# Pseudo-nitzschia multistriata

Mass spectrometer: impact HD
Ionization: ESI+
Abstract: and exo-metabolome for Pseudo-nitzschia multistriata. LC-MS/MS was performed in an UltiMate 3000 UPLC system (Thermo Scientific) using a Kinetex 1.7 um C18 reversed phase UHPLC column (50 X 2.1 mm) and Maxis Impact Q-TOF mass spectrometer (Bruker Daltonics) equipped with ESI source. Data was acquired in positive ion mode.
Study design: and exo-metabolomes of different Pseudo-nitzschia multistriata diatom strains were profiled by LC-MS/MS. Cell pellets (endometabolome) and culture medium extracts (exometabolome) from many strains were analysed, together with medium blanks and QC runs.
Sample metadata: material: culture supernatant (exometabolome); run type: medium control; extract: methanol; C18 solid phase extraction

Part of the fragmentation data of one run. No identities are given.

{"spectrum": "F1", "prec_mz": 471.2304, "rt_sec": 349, "mass": [123.0041,142.9045,144.9019,160.9168,251.0267,307.0945,347.2438,351.2755,363.1600,391.2705,392.2749,469.3095,471.2308], "intensity": [1,18,2,1,4,2,1,1,2,4,1,2,100]}

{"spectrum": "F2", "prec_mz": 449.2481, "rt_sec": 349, "mass": [369.2878,370.2912,371.2938], "intensity": [100,26,4]}

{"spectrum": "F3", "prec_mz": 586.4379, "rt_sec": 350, "mass": [123.0043,181.0572,209.0531,267.0960,329.1507,362.1847,363.1642,413.3186,418.2422,474.3094,475.3070,530.3684,558.0157,583.4771], "intensity": [45,39,27,32,36,33,29,26,25,100,66,32,35,29]}

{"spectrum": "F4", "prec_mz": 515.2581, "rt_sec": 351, "mass": [137.0204,142.9046,160.9173,183.0352,209.0523,295.1346,347.2402,395.3054,396.3084,411.3033,412.3021,435.2965,436.2982,515.2587], "intensity": [1,7,1,1,1,1,1,5,1,1,1,4,1,100]}

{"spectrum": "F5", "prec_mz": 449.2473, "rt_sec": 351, "mass": [95.0411,369.2869,370.2893,447.2878], "intensity": [5,100,24,9]}

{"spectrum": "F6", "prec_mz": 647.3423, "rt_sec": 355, "mass": [173.0486,329.1435,457.3434,458.3546,501.3722,527.3917,528.3920,535.3303,536.3391,559.2853,560.2859,567.3865,645.4037,647.3421], "intensity": [1,1,1,1,2,4,2,1,1,3,2,1,1,100]}

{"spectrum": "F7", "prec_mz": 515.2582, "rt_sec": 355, "mass": [123.0037,133.0490,137.0255,142.9053,163.0810,179.0380,181.0569,209.0540,253.0809,295.1335,363.1645,395.3065,435.3015,515.2580], "intensity": [3,4,2,7,2,4,3,2,2,3,3,5,3,100]}

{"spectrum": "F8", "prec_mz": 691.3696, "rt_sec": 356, "mass": [501.3755,571.4174,572.4220,591.4282,603.3115,604.3186,611.4193,688.5080,689.5152,691.3705], "intensity": [1,3,1,1,2,1,1,1,1,100]}

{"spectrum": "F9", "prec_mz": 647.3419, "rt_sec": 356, "mass": [457.3452,527.3873,528.3940,559.2883,567.3882,647.3420], "intensity": [1,5,1,1,1,100]}

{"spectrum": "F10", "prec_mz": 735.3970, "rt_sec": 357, "mass": [202.1537,457.3428,501.3691,615.4440,633.4600,635.4598,647.3425,648.3395,649.3436,735.3971], "intensity": [1,1,1,2,1,1,1,1,1,100]}

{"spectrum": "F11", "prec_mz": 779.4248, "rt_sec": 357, "mass": [202.1544,659.4731,660.4771,677.4828,678.4838,679.4910,691.3685,692.3716,779.4246], "intensity": [1,1,1,1,1,1,2,2,100]}

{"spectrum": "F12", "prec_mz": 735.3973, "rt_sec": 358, "mass": [615.4422,635.4636,647.3463,648.3460,735.3970], "intensity": [2,1,1,1,100]}

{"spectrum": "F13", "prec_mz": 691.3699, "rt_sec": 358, "mass": [571.4167,572.4203,603.3156,691.3699], "intensity": [3,1,1,100]}

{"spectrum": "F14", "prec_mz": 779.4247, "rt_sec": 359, "mass": [122.0591,659.4775,677.4879,678.4811,679.4883,691.3685,692.3749,779.4238], "intensity": [1,1,1,1,1,2,1,100]}

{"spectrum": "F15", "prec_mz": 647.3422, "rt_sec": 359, "mass": [123.0047,133.0518,269.1183,527.3876,528.3909,644.4966,645.4900,647.3431], "intensity": [1,1,1,4,2,1,1,100]}

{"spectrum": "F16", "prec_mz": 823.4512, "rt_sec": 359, "mass": [703.5031,721.5041,722.5154,723.5202,724.5242,735.3997,736.4033,737.4075,823.4519], "intensity": [1,1,2,2,1,2,1,1,100]}

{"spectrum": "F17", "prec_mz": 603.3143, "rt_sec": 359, "mass": [97.0212,124.0503,142.9036,197.0544,209.0546,217.0888,251.1051,283.1001,483.3607,484.3742,519.2552,601.3499,601.4640,603.3140], "intensity": [1,2,3,2,2,1,3,1,5,2,3,2,3,100]}

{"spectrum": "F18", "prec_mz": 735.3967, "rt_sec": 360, "mass": [615.4440,616.4488,634.4658,635.4632,647.3410,735.3975], "intensity": [2,1,1,1,1,100]}

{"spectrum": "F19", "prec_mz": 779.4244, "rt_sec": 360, "mass": [659.4739,660.4771,677.4877,678.4859,679.4907,691.3669,692.3839,779.4253], "intensity": [1,1,1,1,2,2,1,100]}

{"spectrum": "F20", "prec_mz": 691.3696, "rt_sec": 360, "mass": [181.0561,251.1065,571.4175,572.4113,591.4315,603.3113,691.3696], "intensity": [1,1,2,1,1,1,100]}

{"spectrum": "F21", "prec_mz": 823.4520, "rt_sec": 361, "mass": [123.0042,124.0498,165.0830,202.1554,703.4946,721.5168,722.5137,723.5145,724.5236,735.3986,736.3929,737.4000,821.5999,823.4514], "intensity": [1,1,1,1,1,1,1,2,1,3,1,1,1,100]}

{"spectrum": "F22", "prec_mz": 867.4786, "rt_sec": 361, "mass": [202.1535,457.1781,747.5267,765.5456,766.5378,767.5462,779.4226,780.4314,781.4285,782.4089,864.6226,865.4466,865.6254,867.4787], "intensity": [1,1,1,1,3,3,5,3,3,1,1,1,1,100]}

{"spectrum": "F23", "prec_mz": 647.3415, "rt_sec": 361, "mass": [123.0050,123.0441,173.0504,193.0575,209.0559,309.1160,311.1266,313.1442,329.1431,527.3909,528.3845,644.4941,645.4821,647.3405], "intensity": [2,2,2,1,1,1,1,1,2,4,2,3,3,100]}

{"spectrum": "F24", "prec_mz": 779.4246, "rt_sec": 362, "mass": [118.0837,122.0581,255.1044,659.4731,661.4894,677.4860,678.4885,679.4869,691.3718,692.3765,777.5755,779.4245], "intensity": [1,1,1,1,1,1,1,1,2,1,1,100]}

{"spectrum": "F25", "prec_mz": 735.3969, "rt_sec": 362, "mass": [197.0518,211.0721,223.0700,267.1042,381.1825,411.1914,615.4445,616.4415,633.4532,635.4626,733.3883,733.5554,735.3973], "intensity": [1,1,1,1,1,1,2,1,1,1,1,2,100]}

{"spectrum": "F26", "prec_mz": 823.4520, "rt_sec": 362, "mass": [158.1229,193.0593,195.0721,197.0525,327.1238,427.1897,439.2293,703.4990,723.5205,735.4030,736.3974,821.4808,821.5972,823.4529], "intensity": [1,1,1,1,1,1,1,2,3,2,1,1,1,100]}

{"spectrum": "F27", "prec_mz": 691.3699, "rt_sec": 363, "mass": [123.0047,181.0560,197.0538,209.0570,211.0702,251.1044,267.0992,307.1457,571.4188,688.4453,689.3864,689.5172,689.5638,691.3687], "intensity": [2,2,2,1,1,2,1,2,2,1,1,2,1,100]}

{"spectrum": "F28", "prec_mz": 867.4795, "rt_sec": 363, "mass": [89.0157,183.0334,197.0513,223.0660,237.0944,267.0995,282.1268,353.1832,779.4387,780.4174,864.5315,865.4776,865.6262,867.4788], "intensity": [2,2,4,2,3,3,2,2,4,3,2,2,4,100]}

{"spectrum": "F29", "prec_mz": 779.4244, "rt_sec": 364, "mass": [118.0851,122.0588,123.0050,195.0739,279.1066,283.0989,307.1300,367.1617,551.3298,679.4913,691.3650,777.4265,777.5640,779.4244], "intensity": [2,5,1,2,1,1,2,2,2,2,2,1,2,100]}

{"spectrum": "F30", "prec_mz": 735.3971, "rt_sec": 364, "mass": [123.0030,181.0586,197.0523,223.0723,279.0984,331.1628,351.1729,401.1653,551.3107,615.4425,616.4507,647.3376,733.5499,735.3981], "intensity": [2,1,1,1,1,1,1,1,1,2,2,2,2,100]}

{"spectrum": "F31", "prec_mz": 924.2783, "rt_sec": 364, "mass": [223.0403,284.9911,299.0454,355.0578,356.0583,357.0560,359.0163,360.0165,371.0908,372.0906,373.0789,429.0807,430.0810,445.1127], "intensity": [17,17,38,100,31,18,40,12,38,13,10,31,12,15]}

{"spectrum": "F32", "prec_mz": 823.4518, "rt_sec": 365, "mass": [123.0033,137.0246,211.0674,351.1621,369.1384,407.1602,409.2035,411.1875,449.2111,475.2057,735.4002,736.4019,821.6048,823.4510], "intensity": [2,4,3,3,3,3,3,3,3,3,3,3,4,100]}

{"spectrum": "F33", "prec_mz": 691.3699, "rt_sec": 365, "mass": [123.0045,181.0515,195.0724,221.0893,255.0949,256.1060,281.0886,309.1138,329.1439,337.1516,403.1874,688.4493,689.3280,691.3712], "intensity": [9,5,4,8,5,4,4,5,7,4,5,4,4,100]}

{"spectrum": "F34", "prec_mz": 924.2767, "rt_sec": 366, "mass": [223.0404,284.9922,299.0454,300.0464,355.0577,356.0587,357.0552,359.0166,360.0171,371.0901,372.0910,429.0805,430.0813,445.1122], "intensity": [17,18,37,11,100,31,20,43,13,41,13,33,15,12]}

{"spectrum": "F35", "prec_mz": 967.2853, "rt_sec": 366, "mass": [167.0242,223.0397,239.0735,284.9922,299.0446,355.0576,356.0593,357.0562,359.0159,360.0163,371.0899,373.0747,429.0821,430.0807], "intensity": [15,17,19,15,35,100,31,17,55,17,33,12,50,21]}

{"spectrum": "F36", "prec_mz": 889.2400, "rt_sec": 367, "mass": [167.0246,225.0206,239.0734,240.0726,284.9908,299.0454,355.0569,356.0580,359.0169,360.0122,361.0191,418.9864,429.0813,430.0812], "intensity": [31,27,55,21,20,72,100,38,88,27,14,16,47,20]}

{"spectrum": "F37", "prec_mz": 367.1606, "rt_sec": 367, "mass": [121.0240,123.0017,124.0500,137.0234,179.0386,181.0556,187.0799,197.0499,209.0545,223.0689,237.0889,307.1384,365.2233,367.1572], "intensity": [47,43,56,38,100,38,36,34,37,94,83,40,47,43]}

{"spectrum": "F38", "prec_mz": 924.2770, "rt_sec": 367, "mass": [223.0397,284.9923,299.0454,300.0461,355.0583,356.0580,357.0564,359.0169,360.0172,371.0901,372.0913,429.0820,430.0812,445.1127], "intensity": [20,18,40,11,100,32,20,42,13,32,11,29,12,11]}

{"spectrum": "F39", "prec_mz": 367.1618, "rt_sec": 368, "mass": [123.0023,123.0410,135.0450,139.0413,179.0397,180.0453,183.0357,209.0534,221.0576,221.0886,237.0867,309.1476,347.1692,365.1439], "intensity": [68,69,41,40,52,40,65,88,39,42,100,46,42,51]}

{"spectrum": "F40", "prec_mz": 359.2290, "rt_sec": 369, "mass": [97.0240,123.0050,197.0538,209.0541,357.1404,357.2483,359.2292], "intensity": [4,4,4,4,6,9,100]}

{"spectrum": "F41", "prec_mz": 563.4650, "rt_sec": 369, "mass": [111.0042,153.0217,181.0208,191.0791,209.0923,210.0964,237.0905,238.0953], "intensity": [4,10,9,8,100,12,62,9]}

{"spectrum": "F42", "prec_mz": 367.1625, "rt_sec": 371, "mass": [97.0236,123.0045,123.0417,124.0485,164.0506,179.0372,183.0321,209.0536,223.0725,235.1110,237.0881,307.1320,324.3132,365.1853], "intensity": [36,51,80,38,37,89,43,100,48,75,98,42,38,90]}

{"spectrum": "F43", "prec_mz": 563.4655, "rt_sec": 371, "mass": [111.0045,153.0220,181.0218,191.0786,209.0920,210.0939,219.0752,237.0904,238.0922,293.1557,561.3934], "intensity": [6,11,7,7,100,15,6,57,7,7,7]}

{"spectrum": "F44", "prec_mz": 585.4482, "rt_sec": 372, "mass": [123.0047,137.0222,193.0542,195.0748,197.0513,237.0869,329.1467,529.3880,580.9268,582.3745,583.2951,583.3420,583.4734,585.4489], "intensity": [7,6,7,5,8,5,7,6,5,7,5,5,5,100]}

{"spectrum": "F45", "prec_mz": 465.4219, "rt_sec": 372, "mass": [123.0053,137.0214,209.0557,214.2276,221.0903,235.1084,237.0916,279.1443,319.1740,323.1274,353.1753,385.1641,463.2893,465.4213], "intensity": [5,4,7,3,4,4,6,4,4,4,4,4,9,100]}

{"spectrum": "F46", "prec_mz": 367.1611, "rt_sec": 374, "mass": [123.0038,125.0199,137.0231,164.0488,173.0496,181.0584,193.0545,209.0546,237.0890,249.0903,307.1352,309.1528,365.1445,365.1793], "intensity": [100,21,64,22,23,37,31,100,75,26,33,34,55,43]}

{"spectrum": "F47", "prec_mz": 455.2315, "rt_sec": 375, "mass": [123.0047,142.9043,144.8989,179.0785,195.0746,209.0563,221.0880,235.1068,237.0851,371.1519,452.2122,453.1930,453.2250,455.2344], "intensity": [11,17,3,5,3,7,5,4,5,4,3,3,3,100]}

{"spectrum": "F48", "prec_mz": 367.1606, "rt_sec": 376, "mass": [123.0027,124.0440,179.0378,179.0766,181.0509,209.0513,221.0945,223.0712,235.1079,237.0872,237.1245,307.1386,365.1518,365.1791], "intensity": [64,40,43,40,47,72,40,47,35,100,34,41,46,51]}

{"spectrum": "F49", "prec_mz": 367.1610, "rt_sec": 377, "mass": [99.0027,123.0055,137.0235,179.0384,193.0568,209.0520,221.0860,235.0705,235.1057,237.0878,365.1433,365.1792,365.2177,367.1585], "intensity": [28,40,26,58,35,100,26,27,29,66,26,25,24,42]}

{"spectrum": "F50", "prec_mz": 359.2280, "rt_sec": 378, "mass": [86.9995,87.9771,109.0240,122.0317,147.0842,157.0676,185.0889,209.0566,223.0660,357.1306,357.2475,359.2295], "intensity": [7,4,4,7,4,4,5,6,4,5,19,100]}

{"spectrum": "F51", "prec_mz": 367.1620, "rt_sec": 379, "mass": [109.0248,123.0024,137.0216,179.0390,193.0568,209.0509,221.0940,223.0717,237.0877,295.1247,307.1404,309.1550,365.1815,365.2201], "intensity": [24,38,29,31,29,42,22,28,100,23,24,24,37,28]}

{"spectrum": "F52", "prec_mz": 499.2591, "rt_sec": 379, "mass": [95.0436,123.0049,142.9044,179.0758,195.0739,209.0521,223.0718,255.0986,267.1046,297.1168,441.2053,497.2325,497.2761,499.2647], "intensity": [3,4,12,3,4,5,4,3,3,3,3,3,13,100]}

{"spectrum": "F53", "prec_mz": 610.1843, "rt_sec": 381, "mass": [149.0118,167.0250,221.0595,239.0730,240.0745,284.9921,299.0454,300.0470,355.0577,356.0571,357.0554,373.0690,418.9875,419.9859], "intensity": [11,34,11,54,11,47,52,12,100,36,22,10,17,11]}

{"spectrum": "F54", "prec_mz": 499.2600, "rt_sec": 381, "mass": [123.0039,124.0101,137.0213,142.9043,160.9173,177.0585,181.0580,195.0738,209.0524,223.0693,255.1003,441.2181,497.2748,499.2631], "intensity": [5,3,4,20,3,3,5,5,5,4,3,3,13,100]}

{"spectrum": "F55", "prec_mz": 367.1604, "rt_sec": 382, "mass": [93.0264,109.0620,121.0251,123.0031,137.0202,177.0581,179.0378,181.0533,193.0565,209.0527,237.0881,251.1039,365.1483,365.1830], "intensity": [24,23,30,44,48,23,31,55,54,68,100,27,40,60]}

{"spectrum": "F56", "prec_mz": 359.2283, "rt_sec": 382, "mass": [95.0430,181.0562,197.0926,213.0844,303.1443,357.1330,357.2491,359.2280], "intensity": [4,4,8,9,4,6,7,100]}

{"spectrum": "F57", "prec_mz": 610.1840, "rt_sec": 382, "mass": [91.0136,149.0114,167.0252,239.0730,240.0736,284.9919,299.0456,300.0462,303.0074,355.0576,356.0582,357.0550,418.9858,419.9848], "intensity": [13,15,38,64,16,51,58,13,13,100,38,22,28,15]}

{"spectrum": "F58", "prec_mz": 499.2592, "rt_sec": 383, "mass": [123.0041,142.9056,177.0612,181.0548,209.0574,223.0689,263.1047,283.0986,295.1343,309.1500,311.1316,441.2074,497.2743,499.2644], "intensity": [8,10,7,14,7,9,5,6,5,7,8,10,27,100]}

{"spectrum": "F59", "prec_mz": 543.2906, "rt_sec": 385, "mass": [123.0057,137.0223,142.9046,153.0187,181.0567,195.0686,209.0531,237.0889,281.0781,283.1349,295.1374,329.1424,423.3365,543.2905], "intensity": [5,2,2,2,4,2,3,2,2,2,2,3,7,100]}

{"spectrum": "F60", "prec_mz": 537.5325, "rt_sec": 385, "mass": [281.2775,282.2620,283.2642,299.2905,300.2912,363.1625,497.2773], "intensity": [19,100,24,17,4,4,4]}

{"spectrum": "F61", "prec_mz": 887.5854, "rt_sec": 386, "mass": [635.3685,636.3726,637.3815,775.4544,776.4650,830.5137,831.5168,832.5212,887.5839], "intensity": [38,13,4,9,4,89,54,16,100]}

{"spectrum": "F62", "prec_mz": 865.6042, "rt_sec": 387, "mass": [95.0426,109.0610,139.0407,149.0991,151.1151,167.1125,195.1110,196.1149,399.2800], "intensity": [4,13,15,15,23,15,100,14,8]}

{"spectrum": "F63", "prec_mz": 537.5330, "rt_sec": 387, "mass": [237.0906,251.0277,267.0987,281.2781,282.2620,283.2637,299.2891,307.0928,363.1579,497.2726], "intensity": [6,7,4,15,100,19,14,5,15,18]}

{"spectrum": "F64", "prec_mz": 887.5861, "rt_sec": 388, "mass": [635.3704,636.3749,775.4611,830.5139,831.5165,832.5211,833.5269,887.5854], "intensity": [30,14,7,80,44,13,3,100]}

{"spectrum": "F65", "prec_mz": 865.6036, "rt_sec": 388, "mass": [109.0610,139.0401,149.0991,151.1151,167.1129,195.1112,196.1149,399.2794], "intensity": [12,16,20,23,17,100,14,7]}

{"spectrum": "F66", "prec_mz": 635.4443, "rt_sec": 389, "mass": [228.0898,243.1139,244.1173,578.3732,579.3753,580.3815,605.3937,606.3938,620.4197,621.4210,622.4284,632.3496,633.3423,635.4432], "intensity": [2,11,2,2,2,1,3,1,9,4,1,1,1,100]}

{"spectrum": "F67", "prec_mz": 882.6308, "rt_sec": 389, "mass": [109.0618,139.0404,149.0994,151.1154,167.1134,195.1111,196.1153,399.2827,635.3707,636.3754,666.4269,775.4592,830.5143,831.5189], "intensity": [7,8,11,14,10,67,9,5,36,6,4,10,100,17]}

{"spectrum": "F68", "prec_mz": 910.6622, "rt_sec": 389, "mass": [109.0619,139.0407,149.0993,151.1156,167.1119,195.1111,196.1142,295.1337,296.1385,399.2786,635.4431], "intensity": [15,9,8,20,8,100,15,17,6,5,7]}

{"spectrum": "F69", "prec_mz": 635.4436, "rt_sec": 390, "mass": [228.0893,243.1143,244.1184,261.1266,578.3715,579.3779,605.3977,606.3965,620.4202,621.4241,622.4291,632.3488,633.3516,635.4432], "intensity": [3,13,2,1,3,2,2,1,10,5,1,1,1,100]}

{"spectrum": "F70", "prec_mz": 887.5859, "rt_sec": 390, "mass": [195.1113,278.1704,635.3703,636.3730,666.4305,775.4596,776.4647,830.5143,831.5174,832.5203,887.5854], "intensity": [5,5,36,14,4,8,4,87,50,14,100]}

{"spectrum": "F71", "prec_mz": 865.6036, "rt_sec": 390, "mass": [109.0614,139.0400,149.0992,150.1043,151.1153,153.0571,167.1126,195.1116,196.1144,251.1047,399.2808], "intensity": [19,13,19,5,19,5,15,100,12,4,9]}

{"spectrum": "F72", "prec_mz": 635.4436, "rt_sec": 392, "mass": [137.0226,193.0597,228.0925,243.1140,244.1182,579.3668,605.3952,620.4169,621.4195,622.4273,632.3489,633.3437,633.4546,635.4445], "intensity": [3,3,3,13,3,3,3,9,8,2,7,8,4,100]}

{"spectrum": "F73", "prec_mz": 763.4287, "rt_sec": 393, "mass": [102.0867,103.0924,153.1061,495.2598,496.2673,551.3268,552.3306,607.3903,608.3989,643.4802,662.4930,663.4558,761.4210,763.4298], "intensity": [21,2,2,6,1,4,2,5,2,2,2,2,2,100]}

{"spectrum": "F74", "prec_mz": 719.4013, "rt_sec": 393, "mass": [439.1973,495.2622,496.2661,551.3254,552.3290,607.3911,608.3938,663.4543,664.4565,719.4021], "intensity": [17,88,20,100,22,95,24,46,15,81]}

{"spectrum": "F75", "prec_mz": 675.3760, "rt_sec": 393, "mass": [181.0559,209.0524,223.0708,237.0865,253.1183,329.1422,339.1328,439.1903,495.2601,551.3261,555.4168,587.5432,607.3889,675.3752], "intensity": [3,5,3,2,2,4,2,6,18,15,4,2,10,100]}

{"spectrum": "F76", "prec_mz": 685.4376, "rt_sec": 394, "mass": [685.4376], "intensity": [100]}

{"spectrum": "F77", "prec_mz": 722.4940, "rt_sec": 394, "mass": [439.1965,495.2612,496.2647,551.3265,552.3298,607.3907,608.3945,609.3967,663.4551,664.4579,685.4376,686.4414], "intensity": [8,50,16,59,22,52,20,5,31,14,100,22]}

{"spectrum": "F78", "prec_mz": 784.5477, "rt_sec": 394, "mass": [122.0588,123.0612,124.0496,495.2603,496.2645,551.3258,552.3301,607.3899,608.3953,663.4561,664.4582], "intensity": [100,11,47,16,5,21,7,20,7,14,5]}

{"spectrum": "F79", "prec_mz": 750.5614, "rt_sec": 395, "mass": [86.0514,88.0676,495.2628,496.2644,551.3264,552.3310,607.3882,608.3981,663.4565,664.4526], "intensity": [7,100,24,9,27,11,22,9,13,4]}

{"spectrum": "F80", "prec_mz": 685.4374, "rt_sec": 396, "mass": [685.4373], "intensity": [100]}

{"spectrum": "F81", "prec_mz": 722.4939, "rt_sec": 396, "mass": [439.1961,495.2615,496.2651,551.3253,552.3303,607.3909,608.3937,663.4559,664.4600,685.4379,686.4421], "intensity": [7,44,15,48,17,38,15,21,10,100,20]}

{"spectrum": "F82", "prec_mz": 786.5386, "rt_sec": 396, "mass": [122.0588,123.0621,124.0496,495.2608,551.3268,552.3288,607.3917,608.3939,663.4566,664.4576], "intensity": [100,10,43,15,21,7,18,6,11,5]}

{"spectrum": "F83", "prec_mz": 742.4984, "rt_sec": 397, "mass": [80.0034,83.0146,439.1877,495.2633,496.2671,551.3267,552.3296,553.3259,607.3904,608.3934,609.3887,663.4573,664.4625,685.4464], "intensity": [100,20,5,47,18,47,19,6,43,23,6,30,8,11]}

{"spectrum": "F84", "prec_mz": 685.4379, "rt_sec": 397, "mass": [685.4375], "intensity": [100]}

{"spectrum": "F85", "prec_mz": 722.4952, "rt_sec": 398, "mass": [439.1952,495.2613,496.2651,551.3259,552.3302,607.3906,608.3952,663.4555,664.4587,685.4376,686.4422], "intensity": [6,40,13,47,18,41,15,25,11,100,22]}

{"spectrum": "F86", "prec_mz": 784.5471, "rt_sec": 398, "mass": [122.0588,123.0612,124.0497,495.2605,496.2675,551.3269,552.3301,607.3902,608.3925,663.4541,664.4588], "intensity": [100,9,42,13,4,17,5,20,7,10,4]}

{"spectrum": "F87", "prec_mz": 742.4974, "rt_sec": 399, "mass": [80.0033,83.0166,439.1988,495.2614,496.2600,551.3251,552.3298,553.3275,607.3897,608.3954,609.3971,663.4532,664.4606,685.4370], "intensity": [100,18,12,59,25,72,48,7,78,25,7,56,15,18]}

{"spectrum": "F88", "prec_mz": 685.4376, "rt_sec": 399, "mass": [685.4375], "intensity": [100]}

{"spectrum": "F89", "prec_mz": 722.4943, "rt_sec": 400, "mass": [439.1966,495.2616,496.2655,551.3265,552.3298,607.3914,608.3954,609.3983,663.4561,664.4599,685.4385,686.4414], "intensity": [10,53,16,59,20,47,20,5,30,13,100,21]}

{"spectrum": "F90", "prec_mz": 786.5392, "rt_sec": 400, "mass": [122.0590,123.0622,124.0498,495.2611,496.2661,551.3268,552.3285,607.3914,608.3970,663.4551,664.4596], "intensity": [100,10,51,18,4,25,8,26,8,15,8]}

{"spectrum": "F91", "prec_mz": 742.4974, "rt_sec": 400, "mass": [80.0036,83.0148,439.1948,495.2601,496.2661,551.3260,552.3281,553.3295,607.3904,608.3926,609.3996,663.4538,664.4672,685.4409], "intensity": [93,28,15,83,32,100,43,10,88,29,11,47,20,18]}
